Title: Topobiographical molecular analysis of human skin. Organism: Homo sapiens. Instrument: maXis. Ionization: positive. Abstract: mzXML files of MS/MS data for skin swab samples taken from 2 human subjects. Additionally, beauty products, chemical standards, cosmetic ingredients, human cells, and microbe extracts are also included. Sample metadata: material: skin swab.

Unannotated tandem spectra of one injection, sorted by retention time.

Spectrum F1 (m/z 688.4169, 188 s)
200.112 (706), 210.126 (706), 302.184 (658), 343.147 (633), 349.161 (755), 367.212 (706), 525.675 (658), 591.242 (658), 608.911 (682), 632.898 (658), 646.118 (999), 646.620 (682), 685.605 (633), 685.715 (682)

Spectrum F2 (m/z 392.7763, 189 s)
133.086 (319), 144.077 (129), 155.097 (101), 166.089 (102), 177.113 (182), 188.102 (107), 199.126 (175), 221.139 (343), 243.153 (133), 265.161 (178), 384.235 (999), 384.735 (414), 385.239 (136), 391.206 (129)

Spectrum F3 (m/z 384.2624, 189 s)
102.067 (204), 133.086 (999), 155.097 (423), 177.111 (964), 199.126 (764), 221.139 (744), 243.154 (449), 265.166 (372), 283.185 (240), 327.202 (255), 362.214 (311), 371.231 (194), 381.195 (189), 382.185 (245)

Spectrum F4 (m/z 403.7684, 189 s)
133.086 (151), 188.100 (131), 210.116 (87), 221.137 (87), 232.129 (88), 384.234 (245), 384.740 (212), 385.237 (101), 385.749 (99), 392.748 (404), 393.250 (336), 395.227 (999), 395.730 (456), 396.227 (118)

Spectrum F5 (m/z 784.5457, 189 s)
107.055 (168), 133.088 (248), 151.076 (237), 195.145 (168), 267.182 (191), 309.169 (225), 309.192 (237), 315.154 (214), 335.101 (168), 577.353 (162), 637.357 (173), 767.462 (999), 768.468 (525), 769.466 (214)

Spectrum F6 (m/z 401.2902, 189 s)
133.085 (202), 177.114 (158), 210.121 (102), 243.150 (144), 254.142 (148), 298.166 (102), 384.234 (705), 384.736 (253), 392.748 (974), 393.251 (401), 393.752 (116), 395.227 (999), 395.727 (211), 396.230 (102)

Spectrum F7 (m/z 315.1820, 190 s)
105.034 (287), 105.070 (106), 106.038 (52), 107.049 (999), 108.051 (78), 121.066 (72), 133.065 (606), 134.067 (103), 149.060 (653), 150.064 (143), 177.090 (101), 191.109 (116), 297.152 (64), 298.210 (62)

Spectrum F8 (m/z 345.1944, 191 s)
105.033 (288), 106.038 (86), 122.036 (187), 128.061 (84), 133.066 (172), 137.061 (618), 138.063 (75), 151.077 (73), 163.075 (999), 164.080 (95), 181.051 (110), 205.115 (73), 295.132 (108), 327.159 (88)

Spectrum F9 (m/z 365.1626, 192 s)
133.065 (286), 137.061 (999), 143.082 (318), 163.077 (505), 181.050 (286), 251.202 (461), 252.199 (384), 260.113 (297), 280.224 (472), 326.236 (802), 327.167 (527), 327.237 (560), 347.186 (340), 363.178 (362)

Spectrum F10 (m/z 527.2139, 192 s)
110.035 (31), 125.060 (59), 140.047 (49), 153.055 (155), 154.062 (37), 181.049 (999), 182.052 (104), 183.057 (30), 185.081 (216), 199.061 (84), 275.091 (35), 325.092 (108), 343.102 (214), 344.106 (42)

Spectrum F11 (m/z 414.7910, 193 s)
167.068 (54), 173.060 (44), 177.112 (60), 199.132 (68), 221.141 (78), 233.078 (999), 234.082 (153), 243.152 (49), 284.161 (61), 307.185 (61), 397.243 (75), 406.247 (145), 406.750 (91), 413.249 (52)

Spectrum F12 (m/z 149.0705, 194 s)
93.073 (48), 93.090 (68), 105.033 (999), 106.036 (191), 107.048 (51), 107.088 (46), 111.109 (56), 115.049 (48), 123.045 (53), 132.010 (80), 133.102 (48), 137.037 (58), 139.011 (56)

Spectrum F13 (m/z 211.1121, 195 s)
105.034 (591), 106.039 (33), 123.086 (25), 149.060 (999), 150.063 (106), 151.067 (33), 181.041 (23), 183.145 (21), 188.102 (21), 191.066 (32)

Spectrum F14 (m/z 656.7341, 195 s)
129.101 (792), 181.047 (716), 198.122 (754), 199.070 (754), 215.103 (603), 277.180 (754), 298.137 (716), 323.073 (886), 325.097 (924), 339.179 (622), 343.101 (999), 344.095 (811), 458.226 (603), 490.751 (792)

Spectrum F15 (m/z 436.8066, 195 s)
133.085 (544), 144.079 (183), 177.111 (372), 210.115 (254), 221.139 (165), 232.129 (254), 243.155 (372), 265.164 (179), 309.186 (233), 414.759 (183), 428.261 (999), 428.758 (627), 429.263 (193), 435.236 (233)

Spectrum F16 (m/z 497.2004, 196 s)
125.101 (82), 151.039 (999), 154.061 (205), 169.049 (123), 170.053 (88), 185.082 (246), 186.080 (100), 275.090 (144), 279.139 (91), 289.145 (117), 295.082 (278), 295.120 (100), 313.090 (387), 337.108 (152)

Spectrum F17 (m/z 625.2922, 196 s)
140.053 (166), 151.039 (126), 153.055 (141), 181.049 (999), 182.053 (229), 247.137 (200), 265.144 (514), 266.144 (200), 301.096 (144), 309.159 (133), 343.098 (274), 365.134 (196), 455.202 (126), 574.700 (118)

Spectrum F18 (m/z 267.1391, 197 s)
109.100 (298), 123.117 (361), 129.050 (298), 150.061 (287), 165.058 (287), 167.103 (298), 185.112 (319), 231.142 (425), 243.041 (287), 245.042 (648), 246.111 (361), 249.146 (298), 265.103 (414), 265.140 (999)

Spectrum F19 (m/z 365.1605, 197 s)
144.075 (313), 157.080 (494), 165.125 (385), 170.084 (337), 184.064 (337), 186.112 (313), 243.102 (566), 251.124 (782), 301.086 (337), 304.105 (325), 309.165 (999), 347.176 (325), 349.176 (409), 363.177 (710)

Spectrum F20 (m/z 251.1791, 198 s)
131.084 (231), 135.119 (213), 137.132 (241), 141.048 (287), 147.117 (213), 150.049 (213), 161.097 (231), 175.105 (241), 211.063 (222), 231.149 (268), 231.177 (222), 233.151 (231), 234.146 (231), 249.145 (999)

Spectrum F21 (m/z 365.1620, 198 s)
126.972 (327), 209.145 (370), 243.099 (620), 251.125 (982), 251.205 (267), 283.024 (267), 291.153 (413), 293.142 (336), 309.168 (999), 326.237 (336), 349.179 (930), 349.208 (603), 363.179 (431), 363.210 (431)

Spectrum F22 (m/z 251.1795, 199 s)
103.073 (674), 105.039 (674), 105.071 (999), 106.078 (628), 107.090 (534), 127.118 (674), 151.039 (534), 155.110 (581), 157.068 (558), 167.067 (558), 172.113 (581), 173.095 (790), 193.120 (604), 215.141 (628)

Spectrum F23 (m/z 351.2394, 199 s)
147.119 (561), 184.105 (473), 219.137 (613), 223.134 (508), 235.093 (613), 251.127 (508), 265.148 (438), 306.175 (438), 317.204 (456), 330.054 (578), 333.195 (578), 335.203 (456), 349.159 (824), 349.199 (999)

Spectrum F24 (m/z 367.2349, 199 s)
122.106 (25), 151.103 (27), 193.117 (31), 209.120 (27), 243.095 (46), 251.126 (102), 267.160 (26), 293.134 (27), 307.153 (29), 309.165 (86), 310.169 (54), 321.136 (27), 365.136 (999), 365.191 (109)

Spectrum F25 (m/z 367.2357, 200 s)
95.063 (36), 155.108 (35), 161.108 (35), 233.115 (31), 243.100 (50), 251.128 (99), 265.142 (40), 297.163 (32), 309.169 (53), 313.162 (30), 331.189 (40), 365.136 (999), 365.191 (163), 365.225 (65)

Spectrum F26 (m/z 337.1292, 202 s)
86.895 (174), 111.044 (195), 132.102 (188), 177.068 (181), 179.108 (195), 181.088 (174), 190.123 (181), 222.034 (188), 224.166 (195), 235.148 (217), 237.094 (174), 268.162 (174), 290.199 (174), 335.183 (999)

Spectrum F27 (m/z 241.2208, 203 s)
95.045 (687), 123.118 (583), 124.120 (936), 139.117 (583), 147.047 (624), 163.073 (666), 165.088 (708), 179.092 (687), 192.940 (666), 201.042 (687), 225.151 (749), 237.073 (666), 239.088 (999), 239.122 (645)

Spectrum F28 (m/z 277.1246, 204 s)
143.093 (773), 149.022 (773), 159.971 (741), 164.038 (806), 183.073 (837), 193.156 (806), 197.980 (773), 226.108 (999), 229.993 (806), 231.098 (773), 239.085 (806), 257.193 (837), 261.146 (870), 275.126 (806)

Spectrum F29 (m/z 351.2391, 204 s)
109.075 (313), 124.085 (289), 173.129 (493), 179.049 (289), 179.105 (277), 193.056 (289), 209.081 (289), 243.119 (313), 271.119 (433), 277.110 (445), 290.185 (289), 307.144 (530), 333.222 (337), 349.196 (999)

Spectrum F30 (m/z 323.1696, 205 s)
97.101 (228), 118.909 (267), 142.094 (247), 162.063 (267), 173.051 (238), 174.133 (257), 205.121 (287), 219.087 (257), 263.181 (267), 285.278 (485), 300.183 (257), 305.109 (257), 321.134 (267), 321.165 (999)

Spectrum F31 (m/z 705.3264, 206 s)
163.079 (127), 181.049 (745), 182.054 (228), 219.102 (130), 277.183 (117), 327.158 (105), 337.201 (111), 343.105 (669), 345.171 (105), 365.135 (999), 365.189 (111), 366.143 (187), 367.164 (117), 399.134 (111)

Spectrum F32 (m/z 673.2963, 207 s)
137.059 (67), 151.039 (767), 155.071 (62), 169.051 (70), 181.050 (999), 182.053 (117), 199.060 (165), 295.080 (61), 313.093 (550), 325.096 (73), 331.153 (133), 332.155 (63), 343.102 (286), 343.152 (82)

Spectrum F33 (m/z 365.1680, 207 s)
130.072 (284), 137.060 (295), 151.042 (261), 177.128 (272), 225.129 (375), 243.099 (590), 244.097 (465), 249.080 (341), 281.159 (284), 310.172 (272), 328.194 (261), 357.113 (261), 363.180 (840), 363.213 (999)

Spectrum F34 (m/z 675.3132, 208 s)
137.059 (92), 151.039 (999), 152.042 (106), 169.048 (161), 181.049 (39), 277.069 (42), 295.081 (43), 295.136 (43), 313.092 (491), 314.093 (115), 327.159 (78), 337.106 (84), 345.169 (46), 365.139 (187)

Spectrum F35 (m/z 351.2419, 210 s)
109.064 (440), 134.097 (423), 162.159 (457), 166.087 (660), 185.115 (440), 229.067 (440), 293.175 (474), 312.132 (440), 318.180 (626), 331.197 (440), 333.196 (576), 340.150 (440), 349.163 (728), 349.201 (999)

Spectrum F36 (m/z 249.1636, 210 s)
105.069 (581), 113.058 (511), 132.996 (628), 135.029 (628), 139.111 (650), 153.126 (581), 171.050 (534), 185.050 (581), 198.075 (720), 200.162 (534), 211.066 (534), 215.132 (558), 219.102 (720), 247.097 (999)

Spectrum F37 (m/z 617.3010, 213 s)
108.049 (369), 133.056 (383), 149.059 (397), 168.078 (369), 222.028 (397), 318.696 (424), 382.742 (383), 396.738 (410), 442.410 (410), 502.296 (383), 607.954 (397), 614.246 (698), 614.750 (767), 615.251 (999)

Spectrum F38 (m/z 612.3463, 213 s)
107.049 (419), 115.038 (215), 131.082 (187), 133.050 (385), 149.058 (172), 150.073 (247), 267.157 (169), 283.169 (999), 284.173 (175), 301.176 (158), 307.169 (649), 308.174 (175), 349.175 (155), 361.177 (227)

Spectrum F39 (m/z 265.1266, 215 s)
102.046 (97), 103.051 (108), 115.054 (367), 145.066 (253), 147.045 (136), 156.056 (149), 173.060 (716), 174.065 (158), 190.062 (525), 191.068 (90), 203.070 (204), 205.086 (999), 206.092 (303), 217.084 (435)

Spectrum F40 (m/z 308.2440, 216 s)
120.085 (163), 122.059 (999), 123.068 (238), 136.079 (215), 137.083 (320), 148.076 (285), 165.128 (198), 191.141 (168), 192.136 (250), 209.155 (174), 290.213 (198), 291.163 (168), 291.196 (180), 293.221 (174)

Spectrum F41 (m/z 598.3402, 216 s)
125.001 (490), 149.096 (198), 184.074 (999), 339.116 (141), 365.218 (165), 372.145 (123), 396.247 (170), 400.187 (118), 426.752 (165), 473.811 (123), 561.511 (118), 577.838 (151), 595.348 (273), 596.345 (160)

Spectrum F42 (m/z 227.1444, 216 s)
91.050 (176), 105.033 (131), 117.071 (144), 119.085 (112), 128.065 (131), 133.101 (134), 135.115 (377), 136.121 (115), 149.060 (233), 163.112 (999), 164.115 (131), 181.121 (437), 209.118 (571), 210.088 (134)

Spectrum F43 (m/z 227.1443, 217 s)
105.073 (129), 107.049 (90), 107.088 (166), 121.101 (152), 135.116 (428), 139.072 (78), 145.102 (162), 149.059 (131), 163.112 (999), 164.115 (179), 181.122 (380), 182.125 (82), 209.117 (715), 209.151 (140)

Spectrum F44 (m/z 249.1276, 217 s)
94.063 (807), 128.060 (807), 144.075 (845), 168.050 (807), 186.030 (884), 186.120 (845), 189.092 (999), 209.121 (961), 210.088 (807), 215.185 (922), 228.055 (999), 232.027 (807), 232.109 (845), 243.092 (845)

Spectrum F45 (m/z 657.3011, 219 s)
133.063 (92), 140.052 (45), 159.072 (45), 181.050 (999), 182.051 (109), 199.065 (50), 235.091 (46), 283.080 (51), 317.185 (47), 321.144 (76), 339.164 (68), 343.102 (263), 364.163 (51), 433.149 (47)

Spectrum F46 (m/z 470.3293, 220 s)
191.106 (134), 215.128 (845), 251.089 (138), 303.177 (195), 352.213 (134), 419.200 (138), 435.259 (999), 436.256 (248), 453.266 (357), 454.271 (268), 467.237 (138), 467.274 (138), 468.198 (146), 468.271 (357)

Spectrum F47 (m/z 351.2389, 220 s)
103.074 (165), 131.087 (159), 141.086 (186), 161.138 (159), 175.123 (179), 203.107 (193), 215.027 (172), 257.126 (165), 260.097 (207), 292.204 (165), 317.211 (172), 335.199 (179), 336.150 (165), 349.198 (999)

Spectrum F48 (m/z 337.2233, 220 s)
123.046 (234), 125.062 (225), 128.083 (270), 151.073 (207), 164.974 (216), 179.110 (198), 183.133 (216), 200.064 (234), 201.109 (207), 207.062 (207), 251.114 (279), 307.098 (234), 332.116 (198), 335.184 (999)

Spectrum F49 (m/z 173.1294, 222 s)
91.054 (54), 95.047 (56), 95.085 (468), 101.059 (97), 109.102 (310), 113.063 (80), 117.068 (83), 119.086 (270), 127.110 (73), 137.096 (331), 138.103 (83), 155.107 (999), 156.109 (195), 157.114 (61)

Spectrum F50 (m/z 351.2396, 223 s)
105.069 (190), 109.064 (251), 123.040 (170), 127.073 (170), 151.101 (170), 169.098 (183), 207.141 (238), 218.117 (204), 233.121 (183), 265.142 (190), 333.102 (190), 334.170 (401), 349.160 (503), 349.199 (999)

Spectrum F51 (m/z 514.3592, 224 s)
125.096 (136), 215.129 (999), 216.131 (139), 233.152 (142), 287.152 (126), 327.202 (116), 347.204 (185), 391.138 (155), 479.286 (834), 480.296 (208), 497.211 (205), 497.295 (311), 498.207 (222), 498.300 (119)

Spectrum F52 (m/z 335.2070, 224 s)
105.029 (509), 110.076 (490), 134.046 (452), 149.060 (999), 151.069 (452), 153.050 (434), 163.156 (509), 167.074 (716), 215.048 (452), 225.087 (471), 247.082 (471), 281.176 (452), 333.160 (886), 333.202 (641)

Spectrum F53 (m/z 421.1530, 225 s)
104.932 (23), 200.073 (25), 222.056 (999), 223.058 (135), 224.051 (71), 225.109 (27), 237.060 (58), 238.018 (27), 239.043 (31), 240.069 (172), 246.062 (29), 274.034 (34), 328.087 (57), 419.236 (35)

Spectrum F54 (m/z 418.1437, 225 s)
91.056 (27), 155.015 (108), 156.020 (30), 163.071 (27), 200.073 (480), 201.077 (63), 217.100 (111), 222.057 (999), 237.056 (34), 240.067 (88), 256.031 (41), 292.049 (36), 319.085 (34), 328.084 (44)

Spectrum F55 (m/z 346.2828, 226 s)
105.033 (150), 155.108 (122), 159.119 (127), 164.078 (122), 193.157 (215), 194.168 (139), 211.170 (436), 212.172 (159), 275.201 (314), 293.212 (399), 294.213 (130), 310.234 (130), 311.222 (999), 312.222 (360)

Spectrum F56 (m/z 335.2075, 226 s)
106.037 (342), 109.068 (302), 115.979 (328), 119.039 (302), 120.080 (841), 149.058 (670), 150.062 (999), 155.071 (315), 190.038 (315), 272.160 (486), 273.209 (315), 277.137 (315), 298.147 (420), 315.201 (315)

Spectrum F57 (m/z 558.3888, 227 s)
177.112 (180), 197.112 (110), 209.155 (141), 215.127 (999), 216.129 (112), 303.177 (246), 347.210 (162), 391.234 (107), 479.278 (112), 523.307 (566), 524.313 (299), 525.315 (132), 541.324 (497), 542.325 (219)

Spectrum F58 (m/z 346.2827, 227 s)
105.032 (150), 119.085 (102), 149.098 (241), 155.105 (125), 163.076 (157), 164.078 (210), 189.129 (140), 211.170 (445), 275.198 (146), 293.211 (406), 310.238 (220), 311.221 (999), 312.223 (150), 327.185 (131)

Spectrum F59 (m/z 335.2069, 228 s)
111.037 (375), 121.102 (361), 149.062 (721), 150.062 (999), 167.068 (361), 197.013 (375), 210.131 (402), 213.116 (347), 271.168 (402), 277.148 (666), 287.209 (347), 300.198 (485), 316.213 (361), 333.164 (527)

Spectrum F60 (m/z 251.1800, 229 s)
98.951 (783), 105.033 (648), 109.102 (648), 124.992 (675), 137.135 (594), 159.057 (756), 174.994 (621), 189.137 (675), 193.081 (702), 193.131 (702), 203.098 (675), 205.195 (648), 233.152 (999), 247.032 (702)

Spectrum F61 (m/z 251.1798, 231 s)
120.087 (181), 131.084 (258), 135.117 (190), 139.107 (207), 150.064 (190), 191.106 (301), 196.085 (198), 209.061 (190), 216.137 (198), 217.190 (198), 233.149 (336), 235.163 (293), 249.114 (250), 249.144 (999)

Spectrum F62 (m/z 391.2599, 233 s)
129.091 (101), 157.085 (70), 189.108 (55), 203.125 (122), 213.113 (112), 217.143 (259), 227.126 (61), 231.125 (112), 245.135 (344), 277.140 (55), 355.213 (242), 373.222 (999), 374.223 (156), 389.196 (76)

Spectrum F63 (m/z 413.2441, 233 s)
133.082 (437), 142.080 (310), 146.077 (345), 193.049 (299), 198.022 (322), 228.155 (299), 261.180 (310), 286.138 (310), 353.105 (310), 379.269 (494), 395.254 (471), 410.233 (367), 410.712 (299), 411.161 (999)

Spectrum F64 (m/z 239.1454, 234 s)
105.033 (518), 106.037 (56), 163.076 (999), 164.078 (102)

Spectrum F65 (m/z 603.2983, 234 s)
103.021 (34), 133.089 (59), 143.953 (32), 165.084 (35), 212.132 (40), 235.108 (32), 259.094 (54), 261.109 (209), 262.115 (43), 300.173 (32), 315.189 (32), 365.134 (999), 366.141 (188), 367.144 (41)

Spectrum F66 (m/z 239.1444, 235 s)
101.027 (53), 105.033 (419), 141.070 (55), 141.121 (51), 143.096 (55), 162.920 (60), 163.075 (999), 164.080 (221), 167.000 (58), 174.098 (55), 179.105 (60), 197.010 (60), 229.077 (55), 229.927 (70)

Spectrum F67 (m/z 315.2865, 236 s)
95.084 (22), 105.032 (96), 141.094 (26), 149.061 (344), 150.065 (71), 165.079 (27), 173.140 (30), 208.104 (26), 212.200 (999), 213.206 (258), 215.147 (23), 220.101 (24), 246.102 (23), 304.137 (26)

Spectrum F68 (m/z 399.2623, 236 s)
96.083 (611), 105.034 (518), 109.102 (796), 125.096 (648), 130.078 (536), 165.094 (500), 183.106 (611), 201.142 (536), 266.134 (629), 353.172 (888), 379.207 (536), 380.742 (518), 397.182 (740), 397.217 (999)

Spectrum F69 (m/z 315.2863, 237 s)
105.033 (218), 119.089 (36), 131.032 (36), 149.060 (595), 150.062 (77), 151.113 (39), 155.105 (33), 189.112 (40), 212.200 (999), 213.205 (287), 246.155 (37), 278.203 (36), 282.117 (36), 296.200 (34)

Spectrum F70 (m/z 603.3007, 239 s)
105.031 (35), 106.040 (42), 132.111 (35), 144.053 (38), 261.109 (271), 262.110 (66), 304.178 (36), 363.658 (56), 365.135 (999), 366.139 (300), 367.135 (62), 400.215 (36), 421.279 (38), 539.333 (35)

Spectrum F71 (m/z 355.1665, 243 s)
155.071 (132), 156.074 (45), 163.029 (54), 173.086 (54), 219.025 (49), 229.074 (53), 236.081 (999), 237.077 (98), 238.077 (52), 251.089 (40), 258.098 (58), 273.065 (86), 347.130 (57), 353.205 (38)

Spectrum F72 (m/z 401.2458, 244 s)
135.082 (456), 157.085 (521), 171.103 (456), 175.094 (391), 189.113 (814), 197.013 (423), 213.110 (391), 227.126 (999), 245.135 (423), 281.156 (337), 365.230 (641), 383.204 (369), 387.244 (391), 399.310 (423)

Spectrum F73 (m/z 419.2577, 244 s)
107.085 (69), 189.113 (95), 213.112 (321), 217.143 (124), 227.128 (594), 228.132 (97), 231.122 (224), 245.139 (373), 383.205 (331), 384.207 (70), 387.236 (137), 401.217 (999), 402.221 (304), 403.221 (65)

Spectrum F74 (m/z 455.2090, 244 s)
110.074 (176), 121.076 (169), 131.075 (232), 135.080 (176), 147.047 (190), 213.109 (204), 215.126 (218), 261.105 (204), 306.134 (183), 340.106 (176), 419.264 (176), 436.218 (176), 452.315 (317), 453.207 (999)

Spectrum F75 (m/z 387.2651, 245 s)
105.034 (391), 107.086 (525), 125.096 (999), 150.983 (412), 171.101 (453), 189.112 (494), 190.120 (402), 245.137 (371), 266.089 (577), 311.058 (515), 351.219 (597), 351.249 (371), 369.231 (463), 385.136 (381)

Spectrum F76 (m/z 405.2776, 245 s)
125.097 (160), 171.101 (145), 189.110 (101), 217.145 (630), 218.150 (150), 227.130 (300), 245.138 (999), 246.138 (150), 295.185 (93), 369.224 (404), 370.229 (165), 387.240 (947), 388.242 (283), 403.207 (123)

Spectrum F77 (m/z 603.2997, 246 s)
128.061 (41), 134.076 (32), 234.100 (32), 255.157 (32), 261.109 (294), 262.116 (60), 308.190 (49), 365.135 (999), 365.243 (43), 366.138 (165), 367.143 (66), 406.023 (37), 445.142 (44), 590.546 (36)

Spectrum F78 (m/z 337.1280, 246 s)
86.952 (239), 105.065 (239), 107.084 (364), 156.093 (250), 170.118 (229), 221.957 (229), 233.146 (229), 240.239 (239), 268.145 (229), 301.093 (250), 301.134 (239), 305.174 (239), 335.180 (302), 335.223 (999)

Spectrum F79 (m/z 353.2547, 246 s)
105.072 (675), 107.086 (729), 111.044 (648), 175.110 (702), 194.177 (675), 213.070 (702), 271.168 (702), 289.112 (675), 294.246 (675), 296.087 (729), 300.066 (702), 321.175 (756), 351.180 (918), 351.215 (999)

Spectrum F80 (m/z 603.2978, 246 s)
129.102 (78), 232.130 (55), 259.093 (51), 261.108 (253), 262.115 (91), 272.151 (59), 287.174 (51), 328.204 (53), 329.206 (59), 365.135 (999), 365.194 (67), 366.139 (400), 367.141 (86), 456.722 (57)

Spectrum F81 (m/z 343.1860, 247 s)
105.034 (519), 122.045 (57), 153.097 (53), 155.103 (69), 157.125 (97), 163.075 (999), 164.079 (141), 209.118 (84), 235.173 (82), 291.193 (215), 305.178 (67), 309.209 (72), 321.164 (63), 341.192 (84)

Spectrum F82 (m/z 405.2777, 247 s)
125.096 (61), 143.106 (35), 171.102 (127), 189.112 (84), 217.143 (244), 227.127 (190), 245.139 (230), 246.143 (41), 369.225 (210), 370.230 (34), 387.237 (999), 388.240 (258), 389.245 (31), 403.222 (29)

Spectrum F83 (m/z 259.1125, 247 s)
93.051 (148), 97.060 (148), 105.045 (142), 106.037 (161), 106.085 (206), 109.100 (135), 150.064 (142), 157.050 (161), 164.080 (142), 182.165 (161), 189.129 (148), 199.170 (999), 209.104 (148), 209.152 (290)

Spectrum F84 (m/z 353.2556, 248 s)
106.031 (184), 137.056 (184), 141.055 (192), 152.119 (215), 165.056 (184), 191.108 (323), 215.106 (223), 230.093 (223), 238.179 (215), 261.220 (184), 289.119 (200), 324.687 (184), 335.220 (323), 351.213 (999)

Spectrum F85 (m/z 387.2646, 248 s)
97.102 (277), 107.087 (257), 109.068 (257), 116.966 (257), 125.097 (653), 171.103 (880), 189.112 (999), 227.128 (653), 245.137 (356), 268.126 (475), 313.200 (336), 337.109 (317), 360.711 (267), 370.226 (376)

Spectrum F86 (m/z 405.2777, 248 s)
97.102 (56), 125.097 (105), 143.109 (58), 171.100 (187), 189.112 (71), 217.144 (257), 227.129 (206), 245.139 (259), 246.141 (77), 369.227 (225), 370.228 (59), 387.238 (999), 388.240 (172), 389.243 (100)

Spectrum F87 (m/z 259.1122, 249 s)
97.103 (627), 105.033 (511), 129.071 (534), 131.027 (557), 163.075 (581), 164.083 (999), 183.092 (789), 185.120 (673), 199.169 (975), 200.100 (557), 205.041 (720), 243.160 (534), 253.074 (557), 257.255 (650)

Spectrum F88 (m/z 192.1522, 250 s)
91.054 (305), 92.051 (116), 100.081 (131), 105.031 (147), 119.050 (999), 120.051 (137), 121.098 (121), 128.987 (131), 130.998 (131), 135.116 (168), 143.055 (137), 154.072 (121), 159.020 (158), 164.079 (131)

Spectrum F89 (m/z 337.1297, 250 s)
105.038 (400), 131.084 (342), 165.091 (371), 213.104 (385), 234.124 (357), 235.196 (328), 239.980 (371), 243.137 (371), 259.167 (485), 263.106 (357), 311.041 (357), 335.183 (457), 335.216 (999), 335.272 (342)

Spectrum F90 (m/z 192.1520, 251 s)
100.076 (78), 105.033 (82), 107.053 (92), 109.100 (132), 119.049 (999), 120.053 (105), 125.090 (78), 133.097 (78), 135.116 (149), 147.054 (85), 151.076 (88), 158.108 (105), 175.116 (88), 175.149 (82)

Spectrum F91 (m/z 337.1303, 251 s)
108.078 (218), 115.053 (227), 129.068 (209), 134.102 (218), 167.108 (327), 197.056 (218), 206.064 (236), 210.036 (254), 221.098 (209), 229.074 (209), 269.110 (209), 291.131 (209), 335.186 (409), 335.220 (999)
